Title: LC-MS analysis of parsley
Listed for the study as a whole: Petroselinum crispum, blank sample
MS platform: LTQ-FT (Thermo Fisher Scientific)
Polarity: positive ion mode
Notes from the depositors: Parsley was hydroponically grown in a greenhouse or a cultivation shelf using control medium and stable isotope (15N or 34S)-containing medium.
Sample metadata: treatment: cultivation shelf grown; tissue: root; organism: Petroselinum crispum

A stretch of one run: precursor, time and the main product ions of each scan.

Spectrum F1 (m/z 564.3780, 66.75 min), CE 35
ProductMz   Abund %
 177.0812        79
 234.1813         8
 248.1114        46
 274.2834         7
 300.3640        25
 317.2759       100
 319.3207         4
 411.3693         5
 417.3854         7
 424.3940        16
 425.2753         6
 435.1181        10
 481.4052        10
 489.2774        15
 518.2851         4
 546.3704        19
 547.4966         4

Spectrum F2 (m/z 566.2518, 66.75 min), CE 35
ProductMz   Abund %
 176.9954        14
 179.0538         6
 274.1069         6
 275.1658         6
 288.2484         9
 306.0296        63
 307.0772         8
 316.3063         6
 324.0800        54
 324.9991         6
 401.2514        12
 404.2388        10
 419.2396        25
 420.3291         6
 437.1869         6
 473.3224         8
 491.3650         7
 522.3397       100
 523.3750        27
 548.3206        61
 549.3145        23
 557.5171         5

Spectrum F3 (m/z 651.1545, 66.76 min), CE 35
ProductMz   Abund %
 183.9990         6
 271.1010       100
 433.1198         4
 519.2615        62
 632.3555         7
 633.3979         6

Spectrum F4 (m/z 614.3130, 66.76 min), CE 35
ProductMz   Abund %
 320.3881        11
 386.4191        18
 387.3176        15
 441.2960        11
 453.3630        12
 467.1360        28
 470.2753        12
 484.3223        11
 533.0059        13
 540.0645        27
 541.0147        23
 551.3080        10
 564.3284        39
 570.7275        35
 577.5466        20
 578.5701        30
 581.3456        45
 582.3573        50
 584.4276        19
 595.3207        95
 596.3477       100
 605.4445        19

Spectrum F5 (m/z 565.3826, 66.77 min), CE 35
ProductMz   Abund %
 177.0227        74
 178.0335         7
 246.0938         5
 248.1183        52
 249.1717         5
 271.0659        40
 274.3398         6
 286.2922         5
 288.3145        13
 300.2067        21
 303.2105         6
 317.3103       100
 318.3931        16
 371.3831         6
 388.4238        18
 389.4120         6
 424.3293        12
 425.4710         7
 433.2558        18
 481.5066         8
 521.2445         7
 547.3785         6

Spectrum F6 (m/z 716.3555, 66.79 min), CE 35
ProductMz   Abund %
 409.3100         6
 569.4061       100
 587.4932         7
 641.5312         6

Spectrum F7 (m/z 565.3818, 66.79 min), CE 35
ProductMz   Abund %
 176.9920        74
 178.0254         7
 248.1285        49
 249.3149         7
 271.1069        32
 274.0269         8
 288.3140        25
 300.2750        28
 301.3194        10
 305.3358         6
 317.2408       100
 318.3837        18
 371.3785         5
 388.3458        24
 389.4677         7
 411.4191         8
 424.3682        14
 425.3268         8
 433.1624        11
 481.4431         7
 546.5592         7
 547.4450         5

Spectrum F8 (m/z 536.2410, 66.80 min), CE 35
ProductMz   Abund %
 389.2880       100
 407.2095         8
 461.2664         9

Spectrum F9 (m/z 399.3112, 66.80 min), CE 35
ProductMz   Abund %
 148.0844         7
 174.1257         5
 189.1514         5
 204.0878         9
 242.1688         5
 270.2616         6
 286.3474        41
 312.3798        17
 325.3003         9
 329.3766        12
 337.3535        12
 354.3380       100
 381.3577        16
 382.3658        33

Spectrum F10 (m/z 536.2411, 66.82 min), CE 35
ProductMz   Abund %
 389.2512       100
 407.1938         9
 461.2948         8

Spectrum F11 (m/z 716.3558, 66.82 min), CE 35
ProductMz   Abund %
 409.4197         5
 569.4514       100
 587.3925         9
 641.4936         5

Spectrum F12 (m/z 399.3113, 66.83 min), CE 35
ProductMz   Abund %
 148.0845         5
 174.0906         5
 204.1178         9
 270.2797        10
 286.2729        48
 311.3289         4
 312.3758        18
 325.2933         8
 329.3676        13
 337.2260        17
 354.3809       100
 381.2929        15
 382.4055        37

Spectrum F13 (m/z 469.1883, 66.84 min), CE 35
ProductMz   Abund %
 233.1936         4
 261.2334       100
 293.2440         5
 450.3372        14
 451.3628        13

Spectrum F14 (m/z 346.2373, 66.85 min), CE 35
ProductMz   Abund %
 115.9592       100
 328.2324         7

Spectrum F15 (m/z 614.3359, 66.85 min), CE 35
ProductMz   Abund %
 289.1438         8
 355.2627        13
 387.3894         9
 401.6574        17
 417.3206         9
 442.3501        10
 449.3781        10
 452.7100        13
 453.4028        18
 454.2065        11
 459.4729        13
 467.3173        76
 484.1098         8
 485.2979        16
 564.3121        18
 567.3650        19
 570.6837        16
 577.3960        12
 582.4376        42
 592.4290        10
 595.4010        54
 596.3134       100

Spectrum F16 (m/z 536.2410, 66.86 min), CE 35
ProductMz   Abund %
 389.2837       100
 390.2786        97
 407.1483        13
 408.1671         9
 461.2322         6
 462.3767         8

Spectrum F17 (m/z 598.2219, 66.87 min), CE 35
ProductMz   Abund %
 291.2543        11
 323.1208        22
 366.1239         5
 436.3165         4
 451.3193        92
 469.2563       100
 523.3940        22
 565.2983        15
 566.3486        10
 579.4138         6
 580.4259         6

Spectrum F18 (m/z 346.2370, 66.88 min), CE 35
ProductMz   Abund %
 116.0384       100
 327.2327         4
 328.2309         8

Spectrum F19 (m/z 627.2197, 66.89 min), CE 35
ProductMz   Abund %
 321.1129        11
 355.4161        12
 365.2662        23
 403.3107        15
 419.3411        13
 439.4354        26
 443.2711        20
 456.2126        17
 461.0730        20
 489.1746        14
 497.2665        33
 532.2034        12
 551.2502        15
 554.0135        12
 560.5601        14
 569.2526        12
 581.6758        19
 582.8073        21
 585.0157        13
 595.3416        16
 608.4598       100
 609.4040        66

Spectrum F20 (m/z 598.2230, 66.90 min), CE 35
ProductMz   Abund %
 291.1520        11
 323.2159        20
 366.0557         8
 451.2883       100
 469.1566        95
 522.6841         5
 523.4036        17
 565.2102        12
 566.3874         6
 579.2715         4
 580.3727        10

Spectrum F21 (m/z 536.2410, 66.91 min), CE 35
ProductMz   Abund %
 389.2863       100
 390.2681        67
 407.1722         9
 408.1597         6
 461.2673         6
 462.3284         6

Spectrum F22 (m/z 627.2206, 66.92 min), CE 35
ProductMz   Abund %
 365.2607        15
 406.4106        22
 414.2910        18
 439.5198        15
 443.2845        51
 463.5334        15
 464.4205        14
 465.5566        30
 479.3409        19
 488.2153        33
 497.3206        44
 526.7928        16
 539.3052        22
 562.3133        29
 566.5139        16
 583.2913        26
 586.8182        15
 590.0360        24
 592.3336        26
 608.4498        70
 609.4105       100
 617.6757        45

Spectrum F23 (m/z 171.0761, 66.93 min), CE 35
ProductMz   Abund %
  72.0234        11
  89.0272        65
 109.0056         5
 110.9324        10
 112.9116         6
 125.0423         4
 129.1407        24
 130.0059       100
 143.0323        16
 149.8770         6
 153.0535        48
 154.0852         8
 156.0426         7

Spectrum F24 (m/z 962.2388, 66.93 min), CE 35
ProductMz   Abund %
 549.5099        28
 574.6088        53
 644.4637        25
 664.6274        58
 685.1252        37
 701.4916        73
 737.8577        34
 813.4614        30
 821.4509        31
 833.5301        64
 840.5340        63
 856.1265        26
 878.5670        44
 901.9095        82
 903.5965        33
 917.2704        62
 917.9868        46
 922.9766        32
 927.2663        38
 943.4410        48
 944.4567       100
 948.0176        30

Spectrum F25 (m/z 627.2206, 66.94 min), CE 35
ProductMz   Abund %
 365.2460        22
 385.2960        11
 443.1804        13
 444.3696        10
 452.6677        17
 462.0032         9
 488.1457        14
 488.9133        16
 539.7475        11
 553.2736        12
 563.0190        13
 564.4316        34
 578.3777        11
 581.5960        10
 583.4667        12
 591.3879        17
 592.7416        16
 596.1202       100
 600.4793        11
 609.3974        44
 610.3615        45
 618.4915        12

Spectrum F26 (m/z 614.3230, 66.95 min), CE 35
ProductMz   Abund %
 307.3779         7
 313.2783         8
 387.4089         8
 449.3365        15
 452.4277        12
 453.1694        14
 467.2534       100
 485.2966        10
 512.4144         7
 521.3679        20
 538.3751         7
 539.2831         7
 563.4777         9
 564.4865        17
 570.9544         7
 577.5254        11
 578.5080        10
 579.3393         8
 581.0546        13
 582.1989        57
 595.4988        65
 596.4077        84

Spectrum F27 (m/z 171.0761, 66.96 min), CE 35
ProductMz   Abund %
  72.1035         7
  89.0323        62
 108.9763         9
 111.0217         8
 129.0258        16
 129.9920       100
 142.9477        22
 153.0155        38

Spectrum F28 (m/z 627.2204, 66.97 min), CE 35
ProductMz   Abund %
 365.3476        27
 370.3732        22
 444.3314        34
 453.4492        15
 461.1042        44
 484.4326        16
 488.7578        27
 507.4572        27
 527.2889        23
 553.6295        24
 564.1542        56
 567.1976        26
 581.1255        16
 583.7194        16
 590.3443        19
 595.6412        17
 596.2564       100
 605.5605        15
 609.3732        96
 610.4335        51
 611.2757        24
 618.6595        15

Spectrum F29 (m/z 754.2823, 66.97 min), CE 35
ProductMz   Abund %
 417.2722        20
 460.4705        34
 480.2469        25
 558.4230        21
 576.4812        24
 586.2871        24
 599.3736        30
 605.9143        56
 606.6810        29
 607.4045        78
 633.3770        30
 662.9106        20
 679.5909        35
 682.6827        25
 693.5308        21
 707.7176        22
 709.6271        21
 710.5256        49
 726.7060        36
 730.3170        21
 735.8293        85
 736.5446       100

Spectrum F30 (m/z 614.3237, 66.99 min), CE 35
ProductMz   Abund %
 232.7761         9
 235.2298         9
 289.1849        11
 307.2701        15
 417.3005         7
 449.1434        24
 453.3744        15
 454.1066         7
 467.3101        84
 485.3237        21
 524.5713        11
 553.3988        10
 555.4897         7
 563.8151        14
 564.5717         7
 581.4127        25
 582.3185        50
 583.1492         9
 595.5634        50
 596.3641       100
 597.3749        10
 605.4094         8

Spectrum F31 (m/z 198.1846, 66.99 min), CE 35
ProductMz   Abund %
  66.9484        14
  68.9674        50
  71.9507        27
  79.0343        20
  80.9631        55
  82.9064       100
  85.9088        21
  93.0478        42
  95.0246        52
  96.9864        93
 100.0903        34
 107.0024        58
 108.9878        15
 111.0992        31
 114.0538        28
 120.9903        63
 128.1027        32
 135.1548        15
 138.0978        15
 156.0459        21
 156.9967        22
 180.0471        46

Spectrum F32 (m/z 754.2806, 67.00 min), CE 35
ProductMz   Abund %
 367.3885        12
 382.2710        17
 565.6373        15
 576.2164        16
 591.6580        30
 604.9991        30
 606.7050        49
 607.4988        16
 624.5996        20
 625.5145        12
 657.0638        17
 661.5178        11
 664.5889        14
 679.4820        19
 688.4966        39
 692.2506        19
 700.2849        24
 710.3406        16
 718.2689        28
 735.7905        49
 736.6133       100
 744.7308        21

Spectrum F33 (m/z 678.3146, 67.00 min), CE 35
ProductMz   Abund %
 307.1013         6
 318.1084         4
 385.3721         6
 475.4546        16
 514.3825         5
 531.3447       100
 532.2433         6
 549.1058         6
 659.7759         6
 660.5089         9

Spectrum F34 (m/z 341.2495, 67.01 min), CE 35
ProductMz   Abund %
 247.3112         5
 323.2408       100

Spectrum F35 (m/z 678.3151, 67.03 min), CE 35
ProductMz   Abund %
 307.1739         4
 436.1896         4
 475.3680        25
 531.3155       100
 532.2869         8
 660.4052        14

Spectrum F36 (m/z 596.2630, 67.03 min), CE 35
ProductMz   Abund %
 435.2603         8
 564.2598       100
 565.3032        44
 578.4406        10
 579.3923         7

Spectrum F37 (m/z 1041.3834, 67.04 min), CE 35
ProductMz   Abund %
 487.4059        34
 565.7610        32
 566.4745        49
 576.2629        33
 605.4611        46
 732.5263        48
 809.8337        83
 815.6985        43
 826.3689        38
 872.4523        32
 893.3409        30
 911.3632        54
 912.4492        34
 922.9626        29
 965.4683        44
 995.0996        64
 999.0261        31
1011.4672        47
1016.8137        28
1022.6082       100
1023.4851        28
1033.9666        53

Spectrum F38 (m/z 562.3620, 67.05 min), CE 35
ProductMz   Abund %
 177.0575       100
 248.1563        48
 272.1731        37
 298.3154        11
 315.3109        88
 317.2336        14
 343.4022        12
 366.9859        10
 369.4464        10
 384.4607         8
 386.4050        22
 411.3051        86
 415.2590        20
 433.0876        10
 479.5117        13
 487.3768        36
 488.7628         8
 491.3727        11
 493.3906        16
 534.4080         9
 544.3480        52
 553.9942         8

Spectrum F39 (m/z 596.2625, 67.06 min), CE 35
ProductMz   Abund %
 435.2759         5
 564.2768       100
 578.4019         5

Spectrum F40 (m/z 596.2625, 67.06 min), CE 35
ProductMz   Abund %
 435.2703         5
 564.2521       100
 565.3395        50
 578.3289         6
 579.3586         5

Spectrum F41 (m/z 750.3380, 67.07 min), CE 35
ProductMz   Abund %
 276.1110         4
 475.3735         6
 603.4343       100
 621.2371        17
 717.7143         6
 731.7299        13
 732.5810         9

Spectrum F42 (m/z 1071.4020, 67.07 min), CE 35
ProductMz   Abund %
 426.4506        41
 466.3886         9
 581.3276         9
 623.2406        15
 773.0447        15
 781.2405        43
 795.3646        49
 942.1398        57
 965.8457        10
 978.3778        26
1011.6635         7
1013.6285        20
1015.8416       100
1022.9006        28
1034.5657        12
1035.5637        32
1051.8711        36
1053.1243        72
1053.9301        34

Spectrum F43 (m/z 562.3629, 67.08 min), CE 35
ProductMz   Abund %
 176.9772        92
 248.1992        38
 272.2639        20
 286.2142        10
 298.2947        15
 314.3218         8
 315.3196        89
 317.2333        20
 369.3195        10
 384.3391         8
 386.4122        21
 411.3234       100
 415.3366         9
 422.3804         7
 479.4078        16
 487.2593        12
 532.4166         7
 534.7048         9
 544.2708        44
 545.5522        20
 547.4972        11
 553.1631         7

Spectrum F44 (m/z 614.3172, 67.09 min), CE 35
ProductMz   Abund %
 307.2478        19
 308.1214         6
 309.2872         6
 353.3814         6
 381.6540        11
 435.1412         8
 453.1304        13
 467.2921        49
 485.1725        11
 529.0559         7
 553.6110         6
 563.3447        11
 564.5185        10
 567.5447         6
 579.3997         8
 581.4500        29
 582.3673        38
 591.8403         7
 594.9330        20
 596.1518       100
 597.3347         6
 599.2462         7

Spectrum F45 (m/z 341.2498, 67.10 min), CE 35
ProductMz   Abund %
 247.2677         6
 323.2685       100

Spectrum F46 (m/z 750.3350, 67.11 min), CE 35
ProductMz   Abund %
 475.2559         6
 603.3929       100
 621.2556        14
 731.8971        16
 732.6985         5

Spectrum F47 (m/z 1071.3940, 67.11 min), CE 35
ProductMz   Abund %
 507.3920         8
 562.6401        24
 603.1289        23
 729.0106        38
 749.3866        78
 819.4591        12
 961.1514        38
 994.1046        27
1008.5228        23
1009.2939        11
1010.6780        23
1026.9495         9
1053.2942       100

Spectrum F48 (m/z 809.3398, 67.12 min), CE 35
ProductMz   Abund %
 251.0283         4
 303.1537         6
 305.2092         5
 320.2468         5
 359.2929        10
 559.4681        14
 680.3829       100
 764.9191         5
 790.6901         8
 791.3986         7

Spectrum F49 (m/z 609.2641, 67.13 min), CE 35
ProductMz   Abund %
 323.2257        10
 335.1382        10
 376.2707        15
 381.3179        11
 421.7807        10
 433.4102        10
 435.4095        10
 454.3043        12
 462.2574        15
 483.1248        18
 534.5421         9
 536.6024        11
 544.2070        12
 545.3005        11
 563.3751        16
 564.2848        18
 565.3593        11
 573.6960        18
 585.3802        26
 590.3127        22
 591.3226       100
 599.8908        13

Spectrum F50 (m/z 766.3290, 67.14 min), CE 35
ProductMz   Abund %
 320.1718         8
 361.2437        21
 395.2500        10
 403.3226        17
 449.1899         5
 475.4254        10
 524.2994         5
 550.2388        15
 562.2952        11
 619.2999        19
 637.3229       100
 673.2221         5
 691.4040         6
 747.9114         6
 748.5972        16

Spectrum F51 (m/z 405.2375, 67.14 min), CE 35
ProductMz   Abund %
 225.1411        16
 258.2546         4
 259.2822         6
 263.2238         5
 276.1020         8
 359.2213         5
 360.2832         5
 369.2958        14
 370.2694        15
 387.2858       100
 388.3838        27

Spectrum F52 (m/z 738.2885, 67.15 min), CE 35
ProductMz   Abund %
 234.1497        15
 272.2953        21
 359.1251        18
 409.3149        12
 490.1364        15
 520.0330        25
 562.4797        16
 589.1794        16
 590.4919        32
 591.5672        24
 608.5422        24
 611.6110        17
 692.3600        13
 693.4473        40
 694.5645        29
 701.4933        15
 702.4617        19
 711.6235        16
 714.4176        23
 719.8789       100
 720.4959        74
 725.8174        19

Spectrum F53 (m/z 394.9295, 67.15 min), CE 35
ProductMz   Abund %
 240.1139        21
 301.0444         4
 335.2628         5
 349.2950         6
 350.3470         4
 367.3811         4
 376.2928        36
 377.3254       100
 378.2638         6
 386.2090         6

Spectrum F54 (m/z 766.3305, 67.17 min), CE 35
ProductMz   Abund %
 320.1135         9
 361.2491        22
 395.2421        14
 403.2129        18
 421.1218         6
 431.2514         5
 449.2333         7
 475.3889         7
 490.2261         5
 516.4154         4
 550.2574        17
 562.3132        19
 619.4095        25
 637.3581       100
 673.2687         8
 691.3585        12
 747.7847        10
 748.5142        26

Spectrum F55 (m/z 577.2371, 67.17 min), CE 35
ProductMz   Abund %
 177.0795         7
 331.3303        10
 401.2968        21
 402.2590        17
 403.3784        38
 407.2936         7
 425.1902         6
 430.2217         7
 448.2940         7
 523.3453         7
 531.3471         7
 541.2820        28
 542.4664        12
 558.7012        16
 559.3704       100

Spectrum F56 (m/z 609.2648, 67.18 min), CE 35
ProductMz   Abund %
 326.7314        10
 417.0965        11
 419.4128        12
 433.2034        21
 445.7894        12
 449.1588        13
 479.4266        13
 507.6659        12
 525.4616        11
 534.1371        13
 535.1311        13
 543.7834        11
 549.3289        19
 559.3963        13
 563.9968        10
 564.7556        12
 568.5124        16
 572.3995        19
 583.5379        13
 590.5586        71
 591.2737       100
 599.4929        29

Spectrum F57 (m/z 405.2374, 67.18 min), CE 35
ProductMz   Abund %
 130.0400         5
 225.1158        19
 259.2173         5
 263.0805         7
 276.2186         6
 342.1828         5
 359.3773         5
 360.3510         7
 369.2749        14
 370.2550        13
 377.3076         6
 387.2542       100
 388.2719        35

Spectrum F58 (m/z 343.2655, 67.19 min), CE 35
ProductMz   Abund %
 325.2351       100

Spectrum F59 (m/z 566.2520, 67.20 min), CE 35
ProductMz   Abund %
 176.9472        11
 271.1017        10
 272.1238        12
 273.1057         9
 275.2319         8
 306.1505        39
 316.2830         9
 324.0823        27
 401.3378        24
 404.3871        18
 419.2548        33
 434.0831         8
 436.2270        12
 437.3173        10
 473.3350        20
 490.1934         7
 491.3227         9
 492.4465         7
 520.2391         8
 546.9626         9
 548.2863       100
 556.2338         7

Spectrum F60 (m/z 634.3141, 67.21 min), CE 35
ProductMz   Abund %
 209.1218        16
 274.1893         6
 313.2134         6
 359.2701        79
 385.2322         9
 402.3203        24
 413.3610         6
 488.3983        15
 505.2957       100
 559.3696        16
 602.2642         4
 615.3234         8
 616.3636        13

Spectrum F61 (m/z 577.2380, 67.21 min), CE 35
ProductMz   Abund %
 176.9850         4
 331.3614         6
 401.2701        22
 402.3713        24
 403.3746        29
 407.0956         8
 425.2778         5
 430.2744         7
 448.3864        10
 523.2761        10
 531.3135         7
 541.3092        20
 542.3653         7
 559.2659       100

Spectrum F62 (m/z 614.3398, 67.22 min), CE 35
ProductMz   Abund %
 307.3028         4
 309.2766         6
 372.3572         4
 417.1075        10
 438.1191         4
 452.5020         6
 453.2872        20
 467.5443         8
 538.8607         4
 548.9063         5
 549.9700        12
 563.7213         4
 564.5005         7
 578.4859         9
 581.3019        10
 582.1448       100
 585.0938         5
 595.2776        11
 596.3205        36
 604.6578         5

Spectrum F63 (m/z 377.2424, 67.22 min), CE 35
ProductMz   Abund %
 359.3218       100
